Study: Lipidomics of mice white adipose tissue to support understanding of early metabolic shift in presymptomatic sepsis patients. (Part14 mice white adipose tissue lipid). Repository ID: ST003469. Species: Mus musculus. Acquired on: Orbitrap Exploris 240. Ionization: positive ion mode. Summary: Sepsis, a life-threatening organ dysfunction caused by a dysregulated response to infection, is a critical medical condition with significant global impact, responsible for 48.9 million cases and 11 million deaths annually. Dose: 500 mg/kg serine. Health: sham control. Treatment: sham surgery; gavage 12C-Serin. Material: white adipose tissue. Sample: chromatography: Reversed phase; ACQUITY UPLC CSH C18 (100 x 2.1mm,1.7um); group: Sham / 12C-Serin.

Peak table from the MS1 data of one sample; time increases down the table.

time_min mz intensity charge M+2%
0.55 241.215 3.6e6 2 -
0.55 441.332 8.6e5 - -
0.56 768.536 3.2e6 1 -
0.56 521.335 3.1e6 1 -
0.56 256.850 2.4e6 - -
0.56 221.170 2.3e6 - -
0.56 219.712 1.8e6 - -
0.56 362.759 1.4e6 2 -
0.56 235.185 9.0e5 - -
0.56 469.363 5.9e5 - -
0.56 401.262 5.8e5 - -
0.57 302.196 4.5e6 1 -
0.57 520.333 3.2e6 - -
0.57 564.359 2.8e6 - -
0.57 608.385 2.4e6 1 -
0.57 239.248 2.2e6 - -
0.57 652.411 1.8e6 - -
0.57 585.375 1.1e6 - -
0.57 696.438 9.0e5 - -
0.57 225.232 7.3e5 - -
0.57 229.227 7.2e5 - -
0.57 740.463 6.3e5 - -
0.58 300.217 8.0e6 - -
0.58 344.228 4.4e6 - -
0.58 388.254 3.7e6 1 -
0.58 432.280 3.6e6 1 -
0.58 476.306 3.4e6 1 -
0.58 327.201 3.2e6 - -
0.58 371.227 8.0e5 - -
0.59 526.361 4.0e6 - -
0.61 441.788 4.0e6 - -
0.61 227.448 3.2e6 - -
0.63 241.093 5.2e6 - -
0.64 219.174 3.5e6 - -
0.65 227.451 3.9e6 - -
0.65 367.269 2.8e6 - -
0.66 713.422 6.9e6 - -
0.66 238.074 3.5e6 - -
0.67 431.247 4.1e6 - -
0.69 442.337 2.7e6 - -
0.72 267.001 5.9e6 - -
0.72 228.196 4.6e6 - -
0.72 250.178 3.0e6 - -
0.72 498.804 1.6e6 - -
0.73 421.317 4.5e6 - -
0.73 272.060 3.5e6 - -
0.73 269.000 2.8e6 - -
0.73 274.057 2.1e6 - -
0.73 299.062 2.1e6 - -
0.73 435.333 2.0e6 - -
0.74 477.380 6.8e6 1 -
0.74 463.364 3.1e6 - -
0.75 502.316 4.2e6 - -
0.75 299.121 3.9e6 - -
0.75 867.373 3.0e6 - -
0.75 473.264 2.2e6 - -
0.76 223.064 4.8e6 - -
0.76 516.331 4.2e6 - -
0.76 446.253 3.3e6 - -
0.76 219.095 2.8e6 - -
0.76 736.354 2.5e6 - -
0.76 514.297 1.3e6 - -
0.76 483.249 9.9e5 - -
0.76 224.063 9.5e5 - -
0.77 208.072 1.5e6 - -
0.77 516.296 1.1e6 - -
0.78 312.040 8.2e5 - -
0.79 228.268 1.6e6 - -
0.79 996.602 8.6e5 - -
0.79 458.290 7.2e5 - -
0.79 343.295 6.2e5 - -
0.81 316.212 7.3e5 - -
0.81 272.258 7.2e5 - -
0.82 219.187 2.4e6 - -
0.82 413.073 1.2e6 - -
0.82 281.111 5.8e5 - -
0.83 390.219 1.6e6 - -
0.83 214.253 1.1e6 - -
0.83 436.149 9.9e5 1 -
0.84 373.081 1.5e6 1 20
0.84 288.290 9.9e5 1 -
0.85 472.306 6.5e5 - -
0.85 219.712 6.3e5 - -
0.86 283.030 5.4e5 - -
0.87 245.111 6.9e6 1 5
0.87 452.322 2.0e6 1 -
0.87 640.393 9.0e5 1 -
0.88 470.290 3.1e6 1 -
0.88 567.364 1.6e6 1 12
0.88 304.300 1.1e6 1 -
0.88 416.119 9.5e5 1 -
0.88 414.228 9.2e5 1 -
0.88 337.075 8.9e5 1 14
0.88 299.078 8.9e5 1 -
0.88 248.059 6.3e5 - -
0.89 297.082 6.3e6 - -
0.89 299.062 4.3e6 1 11
0.89 225.043 2.9e6 - -
0.89 224.062 2.3e6 1 -
0.89 225.060 1.9e6 - -
